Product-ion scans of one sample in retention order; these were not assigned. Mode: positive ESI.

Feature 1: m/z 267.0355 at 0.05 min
73.047: I = 100
91.058: I = 89
229.002: I = 38
252.983: I = 26
265.020: I = 22
267.035: I = 22
227.022: I = 12
251.005: I = 8
225.042: I = 6
211.027: I = 6

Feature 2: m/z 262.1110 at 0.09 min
239.095: I = 100
91.058: I = 50
73.047: I = 44
221.085: I = 8
116.053: I = 7
254.757: I = 5
89.895: I = 5

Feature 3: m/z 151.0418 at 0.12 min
151.041: I = 100
100.936: I = 67
95.086: I = 61
81.070: I = 37
109.101: I = 34
91.058: I = 30
95.049: I = 30
75.044: I = 29
93.055: I = 29
123.081: I = 24

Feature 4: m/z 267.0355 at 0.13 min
73.047: I = 100
91.058: I = 90
229.002: I = 34
252.983: I = 25
265.020: I = 23
267.035: I = 23
227.022: I = 10
251.005: I = 8
211.027: I = 7
225.042: I = 6

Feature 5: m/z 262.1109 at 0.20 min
239.095: I = 100
91.058: I = 52
73.047: I = 39
224.258: I = 10
221.084: I = 8
124.163: I = 5

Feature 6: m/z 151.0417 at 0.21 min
151.042: I = 100
95.086: I = 60
100.936: I = 58
93.055: I = 41
91.058: I = 31
67.055: I = 29
123.080: I = 26
75.044: I = 24
73.047: I = 22
123.118: I = 22

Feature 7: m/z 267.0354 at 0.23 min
73.047: I = 100
91.058: I = 92
229.002: I = 38
252.983: I = 28
265.020: I = 22
267.035: I = 21
227.022: I = 11
251.005: I = 9
225.043: I = 6
211.027: I = 6

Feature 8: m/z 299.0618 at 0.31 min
299.062: I = 100
283.030: I = 17
285.028: I = 7
161.095: I = 6

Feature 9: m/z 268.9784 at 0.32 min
268.978: I = 100
100.787: I = 4
123.812: I = 3
266.998: I = 3
71.606: I = 3
58.506: I = 3
59.902: I = 3
73.825: I = 3
74.707: I = 3
59.762: I = 2

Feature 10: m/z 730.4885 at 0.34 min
74.097: I = 100
183.162: I = 85
185.160: I = 15
147.185: I = 14
292.228: I = 5
294.225: I = 3
403.292: I = 2

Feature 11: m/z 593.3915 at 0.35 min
74.097: I = 100
183.162: I = 53
185.160: I = 16
218.185: I = 14
147.186: I = 9
218.160: I = 8
87.970: I = 4
564.922: I = 4
135.953: I = 4

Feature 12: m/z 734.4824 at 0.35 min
74.097: I = 100
183.162: I = 51
185.159: I = 46
147.186: I = 8
303.335: I = 6
53.922: I = 4
453.142: I = 3
58.891: I = 3

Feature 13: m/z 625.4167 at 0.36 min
74.097: I = 100
185.159: I = 38
183.162: I = 29
224.271: I = 7
147.185: I = 6
339.394: I = 6
355.793: I = 5
474.064: I = 5

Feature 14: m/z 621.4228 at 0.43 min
74.097: I = 100
183.162: I = 54
185.160: I = 12
147.186: I = 10
223.108: I = 2

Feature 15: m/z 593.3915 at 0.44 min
74.097: I = 100
183.162: I = 58
185.159: I = 13
147.186: I = 9
224.221: I = 5
100.093: I = 3
430.377: I = 3
74.938: I = 3

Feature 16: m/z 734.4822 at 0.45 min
74.097: I = 100
185.159: I = 47
183.162: I = 43
147.186: I = 11
294.227: I = 7
303.332: I = 6
59.962: I = 4
75.101: I = 4

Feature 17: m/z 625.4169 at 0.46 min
74.097: I = 100
185.159: I = 29
183.162: I = 20
224.285: I = 9
147.186: I = 8
318.176: I = 6
426.109: I = 6
462.067: I = 5
268.149: I = 5
102.008: I = 5

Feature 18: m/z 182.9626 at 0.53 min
162.994: I = 100
134.999: I = 58
153.010: I = 31
116.989: I = 21
144.983: I = 15
172.978: I = 11
98.978: I = 9
126.973: I = 4
160.064: I = 3
160.082: I = 2

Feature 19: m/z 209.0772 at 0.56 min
186.061: I = 100
158.066: I = 50
176.077: I = 28
204.072: I = 20
162.994: I = 10
140.056: I = 7
168.051: I = 6
209.078: I = 6
128.019: I = 3
186.011: I = 2

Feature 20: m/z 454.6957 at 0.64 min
80.948: I = 100
82.946: I = 26
164.921: I = 15
96.922: I = 3
222.878: I = 3
278.901: I = 3
221.170: I = 2
268.872: I = 2
270.869: I = 2

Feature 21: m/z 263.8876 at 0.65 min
64.016: I = 100
80.948: I = 14
218.782: I = 12
146.030: I = 5
240.981: I = 5
258.883: I = 4
226.929: I = 4
82.945: I = 4
84.960: I = 4
104.895: I = 3

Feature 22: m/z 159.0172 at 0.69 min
136.001: I = 100
117.991: I = 88
99.980: I = 26
58.954: I = 13
159.017: I = 9
154.012: I = 7
141.007: I = 6

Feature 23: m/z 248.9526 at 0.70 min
202.921: I = 100
220.931: I = 59
128.019: I = 52
225.937: I = 44
130.017: I = 28
96.922: I = 19
80.948: I = 19
243.948: I = 18
146.030: I = 12
110.009: I = 12

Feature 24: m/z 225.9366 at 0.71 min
202.921: I = 100
220.931: I = 68
128.020: I = 56
225.937: I = 31
130.017: I = 30
146.030: I = 13
110.009: I = 10
220.981: I = 9
117.991: I = 8
86.993: I = 8

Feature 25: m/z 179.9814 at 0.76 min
100.025: I = 100
118.035: I = 46
82.014: I = 35
179.981: I = 32
174.976: I = 6
123.041: I = 6
156.965: I = 3
141.051: I = 3

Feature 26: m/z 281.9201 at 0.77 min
64.016: I = 100
219.759: I = 15
201.930: I = 11
80.887: I = 5

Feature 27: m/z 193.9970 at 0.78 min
100.025: I = 100
179.981: I = 44
118.035: I = 40
82.014: I = 33
188.991: I = 14
123.040: I = 7
170.980: I = 6
181.997: I = 6
91.024: I = 5
163.986: I = 4

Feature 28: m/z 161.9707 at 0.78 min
100.025: I = 100
118.035: I = 53
82.014: I = 26
102.903: I = 14
120.989: I = 6
143.929: I = 4
139.000: I = 4
141.051: I = 4
123.041: I = 4
106.065: I = 2

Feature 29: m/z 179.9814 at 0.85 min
100.025: I = 100
118.035: I = 47
82.014: I = 36
179.981: I = 29
123.041: I = 5
174.976: I = 5
162.091: I = 5
141.051: I = 3
156.965: I = 3
134.097: I = 2

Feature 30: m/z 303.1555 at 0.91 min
271.130: I = 100
93.070: I = 90
243.134: I = 83
163.075: I = 67
224.268: I = 66
59.050: I = 65
111.081: I = 63
112.076: I = 63
151.087: I = 56
121.065: I = 55

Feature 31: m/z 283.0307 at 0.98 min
268.979: I = 100
265.118: I = 22
265.082: I = 21
267.000: I = 15
247.107: I = 10
237.089: I = 9
221.093: I = 8
220.095: I = 7
265.155: I = 7
219.113: I = 7

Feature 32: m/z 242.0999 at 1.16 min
242.099: I = 100
218.778: I = 16
224.165: I = 11
218.984: I = 8
182.118: I = 5
110.060: I = 5
155.063: I = 4

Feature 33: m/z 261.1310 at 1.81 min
261.129: I = 100
215.106: I = 5
159.081: I = 4
215.070: I = 4
187.075: I = 4
145.065: I = 3
243.103: I = 3
150.092: I = 3
243.076: I = 3
145.102: I = 3

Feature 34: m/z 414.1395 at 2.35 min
74.097: I = 100
57.071: I = 8
303.327: I = 8
396.132: I = 7
379.106: I = 5
315.088: I = 5
333.097: I = 5
332.115: I = 5
360.256: I = 4
80.018: I = 4

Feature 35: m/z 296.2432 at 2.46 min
74.097: I = 100
251.147: I = 14
278.103: I = 8
57.071: I = 7
250.108: I = 7
278.140: I = 5
232.098: I = 5
192.103: I = 5
236.092: I = 5
250.143: I = 5

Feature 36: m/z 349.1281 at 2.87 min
331.125: I = 100
303.129: I = 65
74.097: I = 65
157.101: I = 58
215.107: I = 55
285.114: I = 51
257.118: I = 49
201.090: I = 48
217.861: I = 44
173.096: I = 44

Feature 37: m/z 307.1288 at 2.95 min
307.128: I = 100
289.114: I = 32
140.071: I = 32
261.119: I = 31
215.106: I = 29
173.096: I = 28
124.076: I = 28
231.150: I = 26
243.103: I = 24
201.090: I = 23

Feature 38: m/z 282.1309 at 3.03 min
282.131: I = 100
219.278: I = 15
264.123: I = 15
264.087: I = 14
59.050: I = 11
236.092: I = 11
222.076: I = 10
218.118: I = 9
140.143: I = 9
124.075: I = 9

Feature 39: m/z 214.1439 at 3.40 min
86.097: I = 100
214.141: I = 60
196.133: I = 55
186.149: I = 50
168.139: I = 31
69.071: I = 27
140.070: I = 21
128.071: I = 18
111.045: I = 16
141.000: I = 14

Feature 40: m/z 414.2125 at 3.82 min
74.097: I = 100
57.071: I = 10
333.133: I = 4
361.128: I = 3
315.121: I = 3
109.065: I = 2
83.050: I = 2

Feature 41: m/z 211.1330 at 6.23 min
123.081: I = 100
153.091: I = 81
211.131: I = 76
151.112: I = 44
111.045: I = 24
147.117: I = 21
125.096: I = 20
81.071: I = 18
71.050: I = 17
165.128: I = 17

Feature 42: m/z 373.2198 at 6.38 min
373.219: I = 100
74.097: I = 10
313.198: I = 6
327.159: I = 6
183.117: I = 6
355.194: I = 5
267.140: I = 5
107.086: I = 5
281.153: I = 5
253.123: I = 5

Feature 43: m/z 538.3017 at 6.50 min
74.097: I = 100
57.071: I = 11
303.318: I = 4
83.049: I = 2

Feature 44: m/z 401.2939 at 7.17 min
74.097: I = 100
183.163: I = 11
337.180: I = 5
303.330: I = 4
157.102: I = 4
105.070: I = 4
199.112: I = 4
107.086: I = 4
119.086: I = 4
173.096: I = 4

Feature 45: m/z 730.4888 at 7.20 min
74.097: I = 100
183.162: I = 87
217.211: I = 33
185.159: I = 17
147.186: I = 11
303.313: I = 7
303.346: I = 6
504.767: I = 6
193.782: I = 6
292.231: I = 5

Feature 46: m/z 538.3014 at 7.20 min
74.097: I = 100
57.071: I = 12
303.323: I = 5
407.821: I = 2
83.050: I = 2
294.162: I = 2
151.043: I = 2

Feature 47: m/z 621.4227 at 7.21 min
74.097: I = 100
183.162: I = 43
185.159: I = 11
147.185: I = 9
303.336: I = 7
106.130: I = 6
57.020: I = 5
64.095: I = 5
75.017: I = 4
50.078: I = 4

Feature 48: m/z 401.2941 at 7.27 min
74.097: I = 100
217.890: I = 15
183.162: I = 12
323.162: I = 7
161.096: I = 5
303.329: I = 5
150.888: I = 4
195.016: I = 4
341.175: I = 4
147.187: I = 4

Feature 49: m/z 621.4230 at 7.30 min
74.097: I = 100
183.162: I = 48
185.159: I = 12
218.916: I = 8
218.940: I = 8
147.186: I = 5
371.718: I = 4
142.076: I = 4
140.934: I = 4
115.089: I = 3

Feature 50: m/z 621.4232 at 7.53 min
74.097: I = 100
183.163: I = 44
185.159: I = 12
147.185: I = 8
223.186: I = 4
357.322: I = 3
53.046: I = 3
126.037: I = 3
116.844: I = 3

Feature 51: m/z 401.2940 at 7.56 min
74.097: I = 100
217.790: I = 16
183.163: I = 14
147.185: I = 6
121.102: I = 4
337.180: I = 4
81.071: I = 4
93.071: I = 4
267.139: I = 4
57.071: I = 4

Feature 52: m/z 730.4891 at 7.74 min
74.097: I = 100
183.163: I = 60
147.185: I = 15
185.158: I = 8
546.459: I = 7
525.589: I = 6
393.436: I = 6
123.002: I = 6
129.160: I = 5

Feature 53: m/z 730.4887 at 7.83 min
74.097: I = 100
183.162: I = 66
185.159: I = 8
147.186: I = 8
246.261: I = 5
303.317: I = 5
491.386: I = 5
558.463: I = 5
144.177: I = 4
173.017: I = 4

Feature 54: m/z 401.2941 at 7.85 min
74.097: I = 100
218.887: I = 14
183.163: I = 11
195.118: I = 5
121.102: I = 4
57.071: I = 4
119.086: I = 4
239.256: I = 4
161.097: I = 4

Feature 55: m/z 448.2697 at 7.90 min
74.097: I = 100
218.791: I = 13
57.071: I = 13
420.465: I = 4

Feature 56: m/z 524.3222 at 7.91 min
74.097: I = 100
57.071: I = 13
303.323: I = 5
158.116: I = 4
216.080: I = 3
93.070: I = 3
233.850: I = 3

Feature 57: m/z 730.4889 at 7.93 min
74.097: I = 100
183.162: I = 85
217.886: I = 20
185.159: I = 16
147.185: I = 12
280.926: I = 4
109.064: I = 4
216.008: I = 4
648.213: I = 4
417.219: I = 4

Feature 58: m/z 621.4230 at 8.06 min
74.097: I = 100
183.162: I = 41
218.784: I = 11
185.160: I = 9
147.186: I = 7
281.208: I = 3
331.054: I = 3
430.100: I = 3
273.707: I = 3
539.828: I = 3

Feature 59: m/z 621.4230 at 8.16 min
74.097: I = 100
183.162: I = 39
218.101: I = 16
185.159: I = 10
621.416: I = 10
147.186: I = 8
89.087: I = 3
181.192: I = 3
51.066: I = 3
430.060: I = 3

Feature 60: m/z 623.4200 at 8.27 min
74.097: I = 100
623.422: I = 22
183.162: I = 20
218.162: I = 18
182.192: I = 6
344.797: I = 5
98.964: I = 5

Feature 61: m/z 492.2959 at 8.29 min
74.097: I = 100
218.056: I = 13
57.071: I = 10
303.330: I = 6
110.857: I = 3
168.911: I = 3
123.027: I = 3

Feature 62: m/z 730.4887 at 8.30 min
74.097: I = 100
183.162: I = 90
147.186: I = 18
185.160: I = 17
303.314: I = 3
272.117: I = 3
252.129: I = 3
143.991: I = 3

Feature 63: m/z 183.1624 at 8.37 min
74.097: I = 100
113.964: I = 30
131.975: I = 13
57.071: I = 9
72.938: I = 9
159.969: I = 9
141.959: I = 6
56.943: I = 5
95.086: I = 5
118.967: I = 5

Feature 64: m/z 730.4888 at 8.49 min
183.162: I = 100
74.097: I = 87
185.159: I = 20
147.186: I = 12
303.325: I = 8
181.002: I = 6
127.947: I = 5
295.019: I = 5

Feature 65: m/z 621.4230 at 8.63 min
74.097: I = 100
183.163: I = 47
216.829: I = 22
185.159: I = 12
147.186: I = 11
303.340: I = 5
303.306: I = 4
371.404: I = 4
79.094: I = 3
90.929: I = 3

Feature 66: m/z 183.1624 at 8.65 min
74.097: I = 100
113.964: I = 42
131.975: I = 18
57.071: I = 11
72.938: I = 10
159.970: I = 9
90.948: I = 7
118.968: I = 6
141.959: I = 6
137.003: I = 5

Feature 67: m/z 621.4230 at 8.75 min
74.097: I = 100
183.162: I = 49
185.159: I = 12
147.186: I = 9
83.084: I = 4
232.749: I = 3
90.867: I = 3

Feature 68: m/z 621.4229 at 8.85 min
74.097: I = 100
183.162: I = 53
185.160: I = 13
147.186: I = 8
223.173: I = 6
63.094: I = 3
396.157: I = 3
112.979: I = 3
79.947: I = 3
124.125: I = 3

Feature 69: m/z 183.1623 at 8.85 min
74.097: I = 100
113.964: I = 44
131.975: I = 18
57.071: I = 12
72.938: I = 8
159.969: I = 7
90.948: I = 6
97.969: I = 6
118.968: I = 5
155.974: I = 5

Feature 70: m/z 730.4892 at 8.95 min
74.097: I = 100
183.162: I = 74
185.160: I = 18
147.186: I = 15
224.101: I = 5
292.229: I = 4
84.963: I = 4
458.965: I = 3
184.228: I = 3
487.947: I = 3

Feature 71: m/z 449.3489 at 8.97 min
74.097: I = 100
376.259: I = 95
57.071: I = 10
302.187: I = 6
293.185: I = 3
292.202: I = 3
209.130: I = 2
449.349: I = 2

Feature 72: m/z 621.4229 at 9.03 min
74.097: I = 100
183.162: I = 40
147.186: I = 13
185.160: I = 9
222.062: I = 5
50.939: I = 4
348.124: I = 4
127.860: I = 4
592.565: I = 3
60.071: I = 3

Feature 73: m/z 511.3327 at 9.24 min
511.332: I = 100
74.097: I = 28
292.157: I = 25
219.174: I = 24
264.162: I = 8
293.164: I = 6
249.140: I = 6
421.991: I = 4
102.068: I = 3
72.060: I = 3

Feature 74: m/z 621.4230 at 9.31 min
74.097: I = 100
183.163: I = 44
185.160: I = 12
218.091: I = 9
147.186: I = 6
303.334: I = 4
141.931: I = 3
518.543: I = 3
64.952: I = 3
83.882: I = 3

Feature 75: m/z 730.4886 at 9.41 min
74.097: I = 100
183.163: I = 66
185.159: I = 14
147.186: I = 13

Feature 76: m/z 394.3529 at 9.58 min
74.097: I = 100
266.009: I = 36
265.004: I = 18
57.071: I = 10
334.070: I = 8
249.159: I = 6
238.131: I = 5
253.155: I = 5
212.990: I = 5
74.929: I = 5

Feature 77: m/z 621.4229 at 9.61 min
74.097: I = 100
183.162: I = 53
621.420: I = 17
185.160: I = 16
147.186: I = 12
221.103: I = 7
221.082: I = 5
345.906: I = 4
87.952: I = 4
85.929: I = 3

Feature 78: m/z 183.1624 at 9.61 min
74.097: I = 100
113.964: I = 29
118.968: I = 20
131.975: I = 11
57.071: I = 10
105.034: I = 9
159.970: I = 7
137.002: I = 6
72.938: I = 6
118.992: I = 6

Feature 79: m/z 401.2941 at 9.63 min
74.097: I = 100
401.292: I = 19
298.301: I = 15
183.162: I = 8
343.130: I = 7
297.299: I = 6
57.071: I = 5
147.187: I = 3
269.291: I = 3
225.090: I = 3

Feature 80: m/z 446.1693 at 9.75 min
74.097: I = 100
57.071: I = 17
303.318: I = 7
99.029: I = 4

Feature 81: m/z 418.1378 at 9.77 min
74.097: I = 100
57.071: I = 12
193.999: I = 7
69.951: I = 6
75.100: I = 5
311.237: I = 5
55.947: I = 5
65.942: I = 5
62.911: I = 5

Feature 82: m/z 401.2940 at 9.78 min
74.097: I = 100
183.163: I = 13
343.132: I = 8
147.186: I = 5
315.050: I = 3
119.085: I = 3
171.117: I = 3
225.021: I = 3

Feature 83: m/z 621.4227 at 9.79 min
74.097: I = 100
183.162: I = 48
219.205: I = 14
147.185: I = 10
185.160: I = 10
621.418: I = 9
115.103: I = 4
103.961: I = 3
312.146: I = 3
303.334: I = 3

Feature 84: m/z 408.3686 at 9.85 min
74.097: I = 100
220.779: I = 13
57.071: I = 12
220.758: I = 12
80.948: I = 8
155.134: I = 7
221.753: I = 6

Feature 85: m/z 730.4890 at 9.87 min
183.163: I = 100
74.097: I = 94
185.159: I = 17
147.185: I = 16
217.256: I = 13
303.331: I = 7
217.231: I = 6
294.222: I = 4
57.071: I = 4
197.078: I = 4

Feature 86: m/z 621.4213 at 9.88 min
74.097: I = 100
183.162: I = 41
621.416: I = 38
217.034: I = 26
147.186: I = 11
185.160: I = 10
303.328: I = 7
175.861: I = 5
107.900: I = 4
340.005: I = 4

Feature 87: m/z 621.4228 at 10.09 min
74.097: I = 100
183.163: I = 54
185.159: I = 13
147.185: I = 12
388.453: I = 5
495.546: I = 5
621.420: I = 4
430.883: I = 4
73.911: I = 4

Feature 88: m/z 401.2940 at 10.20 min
74.097: I = 100
343.131: I = 13
218.077: I = 12
183.162: I = 10
80.948: I = 5
383.277: I = 4
343.221: I = 4
147.185: I = 3
57.070: I = 3

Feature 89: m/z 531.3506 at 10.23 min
531.348: I = 100
74.097: I = 21
504.984: I = 7
59.038: I = 7
196.798: I = 6
142.923: I = 5

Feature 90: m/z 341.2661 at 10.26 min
341.265: I = 100
296.293: I = 5
303.331: I = 4
183.116: I = 4
105.034: I = 4
69.070: I = 4
168.982: I = 3

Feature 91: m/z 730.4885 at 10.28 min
74.097: I = 100
183.162: I = 87
147.186: I = 14
185.159: I = 14
292.227: I = 4
403.288: I = 4
650.453: I = 3
720.531: I = 3

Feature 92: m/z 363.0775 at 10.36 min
363.077: I = 100
89.060: I = 18
57.071: I = 10
264.152: I = 8
303.321: I = 7
348.054: I = 6
242.847: I = 6
91.922: I = 5
71.086: I = 5
50.080: I = 5

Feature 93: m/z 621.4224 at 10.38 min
74.097: I = 100
183.162: I = 47
185.159: I = 12
147.186: I = 8
57.071: I = 2

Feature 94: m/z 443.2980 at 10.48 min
443.294: I = 100
385.293: I = 12
385.177: I = 2
74.097: I = 2
412.185: I = 1
107.027: I = 1
55.070: I = 1

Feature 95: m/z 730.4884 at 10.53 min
74.097: I = 100
183.162: I = 80
185.159: I = 18
147.186: I = 15
217.806: I = 6
292.229: I = 3
401.296: I = 2

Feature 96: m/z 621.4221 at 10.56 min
74.097: I = 100
183.162: I = 53
185.159: I = 12
147.186: I = 10

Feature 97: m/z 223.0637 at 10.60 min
217.260: I = 100
208.125: I = 94
57.071: I = 61
69.070: I = 50
223.065: I = 42
123.081: I = 39
107.959: I = 39
95.087: I = 37

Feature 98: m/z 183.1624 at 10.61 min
74.097: I = 100
113.964: I = 13
57.071: I = 11
118.968: I = 10
131.974: I = 5
141.983: I = 3
72.938: I = 2
159.970: I = 2

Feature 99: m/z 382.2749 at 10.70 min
382.276: I = 100
217.965: I = 31
74.097: I = 15
80.948: I = 11
303.321: I = 7
137.895: I = 7
190.968: I = 6
216.775: I = 6

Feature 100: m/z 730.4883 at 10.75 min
74.097: I = 100
183.162: I = 89
185.159: I = 15
147.186: I = 14
217.218: I = 9
292.228: I = 6
294.224: I = 3
605.419: I = 3
650.454: I = 2
303.335: I = 2

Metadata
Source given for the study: environmental samples
Mass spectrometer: Q Exactive HF
Preparation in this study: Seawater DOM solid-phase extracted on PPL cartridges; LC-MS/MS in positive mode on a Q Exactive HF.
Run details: method: LC-MS/MS positive mode, Q Exactive HF; setting: ocean cast 43; material: seawater dissolved organic matter; extract: PPL solid-phase extraction
Dataset: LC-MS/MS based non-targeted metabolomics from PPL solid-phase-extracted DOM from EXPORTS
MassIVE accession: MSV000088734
